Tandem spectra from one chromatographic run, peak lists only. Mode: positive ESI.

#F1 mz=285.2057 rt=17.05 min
230.162(13)
229.158(100)
225.142(5)
216.138(8)
215.142(25)
204.150(8)
203.146(5)
201.122(12)
189.131(8)
187.113(21)
183.137(5)
175.112(81)
174.103(6)
173.098(51)
161.097(27)
160.084(12)
159.080(17)
147.082(5)
135.079(36)
121.066(16)
109.099(18)
107.083(4)
98.006(5)
95.082(7)
93.086(5)
81.068(9)
69.071(11)
67.052(5)

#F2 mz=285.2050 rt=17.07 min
283.205(5)
230.160(18)
229.157(100)
216.145(4)
215.143(20)
203.141(9)
201.126(13)
188.121(4)
187.113(29)
176.118(10)
175.112(92)
174.100(7)
173.095(69)
169.106(5)
162.106(5)
161.096(47)
160.089(6)
159.079(16)
158.073(10)
155.097(4)
147.080(15)
145.066(5)
135.080(34)
123.118(5)
121.063(19)
109.100(15)
81.070(9)
69.071(9)

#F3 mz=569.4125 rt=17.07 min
457.329(11)
417.273(12)
388.809(12)
299.292(15)
299.242(32)
286.222(10)
285.219(29)
284.209(14)
283.202(27)
281.201(11)
271.205(19)
244.169(11)
243.174(39)
242.155(14)
241.140(11)
231.185(12)
230.160(24)
229.159(100)
215.143(45)
203.196(12)
189.132(17)
175.110(41)
173.101(11)
161.096(12)
123.120(13)
95.092(14)
81.077(12)
69.069(10)

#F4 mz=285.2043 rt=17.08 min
230.163(12)
229.159(100)
216.145(4)
215.143(21)
201.162(4)
201.127(15)
189.127(8)
187.113(29)
176.119(9)
175.112(74)
174.105(7)
173.096(50)
172.094(5)
169.098(5)
162.099(6)
161.095(38)
159.111(4)
159.081(12)
147.083(9)
145.101(6)
136.081(5)
135.081(23)
121.066(9)
109.099(11)
105.069(5)
81.070(10)
69.069(8)

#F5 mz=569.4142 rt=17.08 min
513.379(12)
457.322(12)
445.312(7)
418.272(6)
417.278(7)
351.266(6)
300.241(12)
299.236(22)
297.213(11)
285.221(27)
284.211(9)
283.206(35)
271.199(7)
244.184(6)
243.174(26)
230.167(18)
229.161(100)
227.144(8)
216.147(8)
215.144(38)
203.140(9)
201.125(8)
189.124(8)
187.108(6)
175.110(32)
173.096(10)
161.101(7)
109.100(7)

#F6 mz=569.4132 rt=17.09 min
513.370(6)
458.302(8)
457.318(14)
418.280(6)
417.285(7)
339.271(6)
325.254(7)
300.240(7)
299.241(26)
287.243(6)
285.221(20)
284.200(6)
283.207(37)
271.207(7)
257.193(8)
243.177(22)
241.158(8)
230.165(17)
229.159(100)
227.140(6)
216.145(12)
215.144(45)
201.129(6)
189.127(12)
187.109(6)
175.110(44)
173.099(13)
161.098(7)

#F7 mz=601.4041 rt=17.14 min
599.413(9)
584.410(15)
583.405(30)
582.390(12)
581.404(11)
490.299(7)
489.303(26)
472.292(13)
471.308(11)
449.280(13)
431.265(9)
286.228(16)
285.218(100)
283.202(9)
259.129(8)
230.162(18)
229.159(78)
215.141(16)
205.082(23)
203.142(8)
201.131(8)
187.114(12)
175.111(20)
173.094(31)
171.078(15)
161.095(14)
123.117(11)
69.069(8)

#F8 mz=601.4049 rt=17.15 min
599.411(6)
585.423(6)
584.418(11)
583.407(17)
582.400(7)
490.299(7)
489.297(11)
475.283(8)
471.295(11)
449.267(15)
431.320(6)
431.255(7)
375.278(6)
286.222(22)
285.221(100)
283.198(8)
230.160(12)
229.159(72)
227.137(6)
215.143(13)
205.085(15)
203.146(8)
201.129(11)
176.114(8)
175.111(22)
173.096(30)
161.097(8)
123.117(6)

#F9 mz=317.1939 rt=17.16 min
259.136(5)
241.121(5)
219.101(19)
215.142(6)
206.090(9)
205.086(100)
201.091(9)
191.070(46)
188.081(6)
187.075(46)
177.053(9)
175.110(9)
173.062(10)
162.100(9)
161.096(93)
159.082(7)
147.080(27)
143.083(6)
133.067(19)
132.060(4)
109.102(6)
107.050(7)
91.055(4)

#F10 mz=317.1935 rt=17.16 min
259.128(5)
241.120(6)
220.097(4)
219.099(24)
215.145(4)
206.090(15)
205.086(100)
201.089(5)
192.071(8)
191.071(50)
188.079(7)
187.075(53)
177.053(12)
175.114(12)
173.060(12)
171.087(4)
162.098(8)
161.097(86)
159.080(8)
148.086(5)
147.081(28)
133.100(4)
133.065(14)
119.084(5)
107.047(8)
91.054(4)
71.085(8)

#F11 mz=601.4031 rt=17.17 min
584.403(16)
583.416(31)
527.351(6)
490.311(9)
489.391(6)
489.295(14)
471.313(10)
449.258(17)
431.259(6)
329.209(8)
286.228(20)
285.222(100)
231.097(6)
230.160(15)
229.157(86)
219.116(5)
217.084(18)
215.145(9)
205.087(20)
203.075(6)
189.131(5)
187.113(6)
179.181(7)
175.111(22)
173.094(18)
161.101(9)
135.080(8)
109.101(10)

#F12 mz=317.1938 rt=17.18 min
219.103(17)
206.090(14)
205.085(100)
201.091(7)
192.073(7)
191.070(45)
188.078(9)
187.076(41)
177.054(17)
175.112(7)
173.059(13)
162.100(12)
161.097(76)
159.078(7)
147.080(25)
146.074(5)
143.085(5)
133.065(15)
119.083(5)
107.049(8)
71.085(5)

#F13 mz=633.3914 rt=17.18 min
318.215(8)
317.210(45)
299.199(15)
219.101(15)
206.090(12)
205.086(100)
191.069(16)

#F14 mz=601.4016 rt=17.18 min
584.408(15)
583.414(29)
490.300(5)
489.299(15)
471.290(12)
459.291(5)
450.266(5)
449.261(18)
431.254(7)
329.211(13)
286.229(21)
285.221(100)
283.207(9)
273.146(7)
243.175(6)
230.163(7)
229.157(53)
217.089(25)
215.142(12)
205.089(10)
203.137(6)
201.123(8)
187.120(9)
175.110(20)
173.096(13)
161.093(11)
109.100(13)
83.086(6)

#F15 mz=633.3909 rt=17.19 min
318.214(10)
317.211(45)
299.202(16)
219.101(16)
206.089(11)
205.086(100)
191.071(15)

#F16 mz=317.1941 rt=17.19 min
219.102(20)
206.088(15)
205.086(100)
201.092(7)
192.073(6)
191.069(43)
188.082(6)
187.076(40)
177.053(16)
175.111(9)
173.060(14)
162.099(12)
161.096(81)
159.082(5)
147.080(28)
146.072(5)
143.085(5)
133.066(15)
107.048(6)
91.054(4)
71.085(5)

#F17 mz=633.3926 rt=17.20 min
318.213(9)
317.211(46)
299.200(15)
219.102(15)
206.088(11)
205.086(100)
191.070(16)

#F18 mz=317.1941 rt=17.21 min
219.102(20)
206.090(14)
205.087(100)
201.092(9)
192.071(6)
191.071(39)
188.076(4)
187.076(39)
177.056(13)
175.111(6)
173.061(12)
162.099(12)
161.096(76)
159.077(5)
147.081(27)
146.070(4)
133.065(16)
107.049(5)

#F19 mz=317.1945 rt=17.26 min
220.105(6)
219.100(21)
206.088(14)
205.085(90)
201.091(9)
192.072(8)
191.070(38)
188.079(7)
187.075(47)
177.054(14)
175.114(8)
173.059(10)
162.100(12)
161.096(100)
159.080(10)
147.080(30)
146.070(4)
133.065(16)
119.086(6)
107.049(7)
105.069(5)
71.085(5)

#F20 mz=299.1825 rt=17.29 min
283.189(12)
282.192(14)
281.185(100)
270.160(13)
254.171(13)
253.212(12)
252.151(17)
244.141(19)
243.134(18)
239.141(31)
229.129(12)
227.131(13)
226.131(25)
225.134(45)
215.145(21)
212.119(22)
210.146(13)
201.185(17)
201.129(30)
197.134(18)
187.106(28)
185.098(32)
183.092(14)
173.095(12)
161.095(12)
159.083(31)
147.113(12)
147.079(14)

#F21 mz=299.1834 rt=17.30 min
283.195(24)
282.195(19)
281.194(100)
270.147(13)
257.152(19)
253.152(34)
252.149(19)
243.134(34)
239.140(45)
229.120(13)
227.151(23)
226.134(20)
225.128(85)
218.122(12)
215.140(30)
213.126(25)
201.127(38)
185.096(14)
173.089(20)
162.139(14)
161.098(20)
159.076(16)
133.061(16)
121.094(15)
69.069(13)

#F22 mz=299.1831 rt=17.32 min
283.201(9)
282.196(21)
281.190(100)
270.176(13)
257.157(14)
255.173(18)
252.157(12)
243.141(32)
240.153(13)
239.143(27)
229.126(20)
227.138(13)
226.129(12)
225.126(36)
215.147(16)
213.126(21)
211.111(13)
210.101(8)
201.134(19)
199.108(13)
197.097(18)
187.109(18)
187.078(10)
185.094(25)
171.079(9)
161.114(8)
151.156(8)

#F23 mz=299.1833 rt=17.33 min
282.193(25)
281.191(100)
257.188(17)
257.152(12)
256.181(7)
243.137(23)
240.178(6)
239.151(26)
229.119(13)
228.145(6)
227.147(11)
226.129(11)
225.130(33)
215.137(8)
214.137(6)
213.128(10)
211.107(8)
202.145(8)
201.124(31)
199.109(11)
198.112(7)
197.094(7)
187.111(11)
186.095(6)
185.093(12)
183.130(14)
171.079(11)
159.081(7)

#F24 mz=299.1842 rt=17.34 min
282.195(32)
281.186(100)
270.155(7)
257.187(14)
257.151(24)
255.165(7)
253.130(8)
252.161(11)
243.138(28)
242.119(9)
240.141(9)
239.141(22)
231.142(16)
229.116(11)
227.148(29)
226.136(16)
225.128(45)
215.146(18)
214.134(8)
213.128(13)
211.103(13)
210.100(7)
201.128(30)
200.110(10)
185.095(12)
175.135(7)
173.101(15)
171.081(20)

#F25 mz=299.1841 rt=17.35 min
282.195(27)
281.188(100)
270.189(7)
258.183(9)
257.194(10)
257.154(10)
252.155(8)
243.137(27)
239.142(40)
229.123(20)
227.146(17)
226.129(12)
225.128(51)
215.139(20)
213.124(12)
211.109(11)
201.132(24)
199.147(14)
199.109(32)
188.113(7)
185.100(8)
184.145(9)
173.101(12)
171.081(10)
162.097(8)
159.073(8)
147.079(17)
95.082(14)

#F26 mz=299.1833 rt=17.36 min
283.194(26)
282.197(48)
281.191(100)
266.168(16)
257.150(52)
243.137(38)
239.176(18)
239.139(41)
229.120(16)
228.145(24)
227.189(14)
227.143(34)
225.128(70)
217.115(14)
215.138(32)
211.108(15)
201.129(33)
199.111(20)
198.089(18)
197.095(17)
185.087(20)
184.111(16)
181.100(13)
173.093(16)
171.083(18)
161.095(13)
159.083(13)
69.067(19)

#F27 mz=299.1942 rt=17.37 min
282.238(20)
282.194(29)
281.192(100)
271.162(17)
266.161(16)
258.148(13)
257.151(44)
256.182(11)
253.182(14)
243.149(16)
241.121(18)
240.145(12)
239.143(18)
229.139(12)
228.141(13)
226.138(16)
225.126(59)
216.137(12)
215.206(11)
215.142(12)
215.103(13)
213.120(20)
201.131(24)
199.110(36)
188.120(13)
185.099(14)
171.081(19)
159.085(15)

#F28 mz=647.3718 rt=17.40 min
631.370(6)
629.354(7)
628.376(6)
613.357(6)
611.387(5)
593.351(5)
584.458(6)
583.372(5)
475.282(5)
378.222(5)
317.143(5)
315.192(12)
313.178(9)
298.238(5)
297.186(12)
283.227(5)
259.208(5)
259.128(12)
241.122(7)
219.099(5)
185.089(5)
110.105(13)
109.101(100)
107.092(5)
67.054(9)

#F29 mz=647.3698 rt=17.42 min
629.459(7)
629.395(11)
628.371(5)
612.392(6)
593.302(6)
583.386(5)
566.373(8)
538.309(6)
476.303(5)
475.286(10)
316.247(6)
315.191(22)
313.184(10)
303.130(5)
299.193(5)
297.183(18)
273.164(8)
259.134(8)
241.119(8)
205.086(10)
203.135(5)
110.103(7)
109.101(100)
67.053(7)

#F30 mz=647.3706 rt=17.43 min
647.380(17)
630.382(8)
629.382(10)
611.408(7)
593.367(8)
567.341(6)
365.174(6)
335.185(10)
316.189(9)
315.251(6)
315.195(34)
313.215(12)
313.177(9)
299.204(8)
297.182(24)
275.169(9)
269.189(6)
259.128(16)
241.134(7)
231.109(6)
215.143(7)
205.090(17)
204.122(7)
145.122(6)
109.101(100)
94.066(5)
81.072(6)
67.051(9)

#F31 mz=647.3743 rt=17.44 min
630.388(10)
629.497(7)
629.381(14)
611.373(7)
585.399(4)
583.357(4)
475.337(5)
475.290(7)
333.207(12)
331.193(4)
316.207(6)
315.202(10)
313.243(5)
313.185(6)
298.193(4)
297.243(4)
297.183(15)
269.190(5)
260.138(4)
259.134(12)
245.187(4)
243.133(6)
241.129(6)
205.085(6)
191.074(6)
177.159(4)
110.107(5)
109.102(100)

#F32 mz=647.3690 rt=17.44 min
630.379(11)
629.390(21)
612.380(12)
611.376(15)
595.379(10)
593.374(11)
481.303(7)
475.267(7)
333.202(17)
316.197(12)
315.279(9)
315.194(43)
313.186(24)
299.189(8)
297.191(24)
281.188(8)
271.203(8)
259.133(31)
243.133(6)
241.122(9)
215.131(8)
206.089(13)
205.084(24)
191.075(8)
158.986(6)
110.102(6)
109.100(100)
67.057(6)

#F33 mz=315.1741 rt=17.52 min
297.183(6)
259.137(20)
241.130(9)
231.104(6)
219.105(10)
217.082(7)
215.143(15)
207.101(12)
206.113(6)
205.086(33)
203.087(7)
201.154(6)
191.069(23)
189.090(7)
189.062(7)
187.076(16)
173.097(6)
161.095(33)
159.081(18)
155.085(8)
147.083(9)
133.065(13)
110.102(10)
109.101(100)
91.057(7)
83.082(6)
69.069(15)
67.053(20)

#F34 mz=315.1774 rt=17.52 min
297.182(9)
259.128(8)
255.140(9)
247.128(7)
241.120(13)
231.099(9)
219.099(20)
215.144(9)
207.102(13)
206.087(8)
205.084(35)
191.070(30)
190.093(6)
189.091(10)
187.078(17)
177.058(6)
175.112(7)
173.060(12)
161.098(30)
159.078(6)
147.079(14)
133.101(9)
133.065(13)
110.106(10)
109.101(100)
81.083(9)
69.070(19)
67.056(23)

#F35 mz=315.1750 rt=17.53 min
259.135(14)
245.115(6)
241.170(6)
241.122(6)
231.104(9)
225.127(7)
219.109(16)
215.134(7)
207.108(19)
205.081(37)
203.067(6)
191.075(12)
189.090(10)
187.083(12)
177.057(5)
174.122(6)
171.082(5)
161.095(26)
159.080(17)
147.080(13)
143.081(7)
133.063(7)
119.082(5)
110.102(10)
109.101(100)
107.052(6)
81.072(7)
67.054(13)

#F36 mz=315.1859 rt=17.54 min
315.189(13)
297.183(8)
259.135(8)
245.114(7)
241.119(10)
231.102(13)
219.102(15)
213.150(7)
207.102(13)
205.086(35)
203.076(10)
197.135(5)
191.068(23)
189.086(9)
187.077(10)
177.057(9)
172.077(5)
161.095(20)
159.081(12)
157.113(6)
145.064(6)
141.078(6)
110.103(10)
109.102(100)
107.095(7)
83.085(9)
81.071(6)
67.054(8)

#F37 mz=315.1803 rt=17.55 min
274.027(5)
269.191(5)
259.132(12)
255.143(5)
245.114(12)
231.102(7)
219.104(10)
217.078(6)
215.144(9)
207.102(14)
205.085(25)
203.104(7)
191.068(11)
189.069(10)
187.074(10)
177.052(7)
175.137(6)
175.108(6)
161.096(18)
159.082(9)
147.076(10)
133.062(7)
110.104(14)
109.101(100)
82.070(5)
70.076(5)
69.068(10)
67.054(24)

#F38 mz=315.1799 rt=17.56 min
259.125(16)
245.121(19)
241.121(8)
239.110(9)
231.102(8)
225.200(6)
219.103(12)
213.127(6)
208.106(6)
207.104(26)
205.086(30)
203.108(6)
203.070(10)
191.075(11)
189.091(7)
187.075(9)
177.063(7)
173.095(6)
161.096(21)
159.087(7)
147.086(6)
133.063(9)
110.108(8)
109.102(100)
81.069(13)
69.067(7)
67.073(8)
67.053(19)

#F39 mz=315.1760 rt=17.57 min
297.194(7)
259.237(5)
259.131(16)
245.154(14)
245.113(10)
241.119(7)
231.092(4)
219.100(11)
215.060(4)
208.102(5)
207.103(15)
205.088(22)
203.066(4)
191.071(12)
189.086(6)
187.073(10)
177.047(5)
161.094(18)
159.080(7)
147.084(6)
145.065(6)
133.065(7)
110.104(8)
109.101(100)
85.035(6)
81.072(7)
69.069(6)
67.054(11)

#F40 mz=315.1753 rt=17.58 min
259.129(8)
246.115(4)
245.114(20)
241.125(12)
232.101(4)
231.101(9)
219.095(9)
208.149(4)
207.103(22)
205.088(16)
191.069(5)
189.092(7)
187.072(11)
173.095(13)
161.095(10)
159.080(7)
147.081(8)
133.062(6)
110.104(14)
109.102(100)
95.082(4)
81.074(4)
67.054(26)

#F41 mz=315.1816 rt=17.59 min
297.217(4)
269.170(7)
259.132(10)
245.117(22)
233.109(4)
231.108(16)
219.099(7)
217.081(6)
215.158(6)
215.111(4)
213.090(7)
207.101(19)
206.117(5)
205.083(18)
191.071(6)
189.091(16)
187.079(8)
173.095(6)
161.098(16)
159.078(5)
147.078(4)
145.099(4)
119.086(5)
109.100(100)
95.085(4)
83.086(7)
81.071(13)
67.054(18)

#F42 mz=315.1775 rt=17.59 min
259.132(7)
245.116(12)
241.119(4)
231.097(10)
218.085(4)
208.105(4)
207.100(24)
205.090(12)
191.071(6)
189.091(6)
187.070(6)
173.099(5)
161.096(10)
110.104(9)
109.100(100)
81.069(8)
69.072(6)
67.054(21)

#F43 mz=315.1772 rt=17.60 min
297.196(4)
259.136(12)
245.118(17)
241.121(7)
232.103(6)
231.107(10)
217.112(5)
215.146(6)
208.103(10)
207.100(31)
205.088(6)
191.070(11)
189.088(9)
187.078(6)
185.126(5)
161.097(13)
159.079(8)
147.081(5)
145.098(4)
110.105(11)
109.101(100)
83.084(5)
81.070(7)
67.054(24)

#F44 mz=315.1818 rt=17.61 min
297.211(6)
259.132(16)
246.119(6)
245.116(20)
241.120(8)
232.105(4)
231.105(10)
219.101(5)
207.100(30)
206.087(4)
205.082(11)
191.064(6)
189.092(14)
189.054(5)
187.079(8)
171.082(5)
161.096(14)
159.082(6)
110.104(7)
109.101(100)
83.083(7)
81.069(12)
69.069(6)
67.053(23)

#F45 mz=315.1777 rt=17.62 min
259.132(9)
246.120(5)
245.121(17)
241.122(9)
232.102(5)
231.103(6)
219.104(5)
213.123(5)
208.104(4)
207.103(16)
205.091(7)
191.070(5)
189.092(8)
187.077(8)
161.098(7)
159.079(5)
147.077(6)
110.105(10)
109.101(100)
83.084(7)
81.068(8)
69.071(5)
67.054(23)

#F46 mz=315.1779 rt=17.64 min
259.135(6)
246.123(4)
245.117(11)
231.104(8)
208.106(4)
207.102(22)
205.082(6)
189.091(6)
161.099(5)
110.105(6)
109.101(100)
81.069(10)
67.055(16)

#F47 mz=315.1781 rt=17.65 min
259.133(7)
245.117(10)
241.120(6)
232.113(4)
231.102(9)
207.101(27)
205.086(7)
189.094(10)
187.075(5)
110.106(10)
109.102(100)
81.071(10)
69.068(4)
67.055(22)

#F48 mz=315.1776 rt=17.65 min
245.117(7)
231.105(10)
207.104(20)
189.097(5)
187.075(4)
161.102(5)
110.104(11)
109.101(100)
81.072(4)
67.054(16)

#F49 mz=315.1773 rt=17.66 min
259.139(5)
245.118(7)
232.111(4)
231.101(5)
207.100(15)
205.086(4)
143.084(4)
110.105(7)
109.101(100)
81.070(8)
67.054(13)

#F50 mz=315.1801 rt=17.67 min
245.117(5)
231.099(5)
207.101(16)
189.094(6)
110.105(15)
109.101(100)
81.068(8)
67.054(18)

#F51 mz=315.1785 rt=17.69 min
231.100(6)
207.101(12)
189.095(5)
110.104(10)
109.101(100)
81.070(7)
67.054(17)

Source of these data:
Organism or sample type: Eremophila rugosa
Mass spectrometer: micrOTOF-Q II
Phylogenetic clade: h14
Material: leaf extract
Setting: eremean
Project: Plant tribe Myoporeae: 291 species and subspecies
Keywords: Eremophila, Scrophulariaceae, Myoporeae, diterpenoid, serrulatane, viscidane
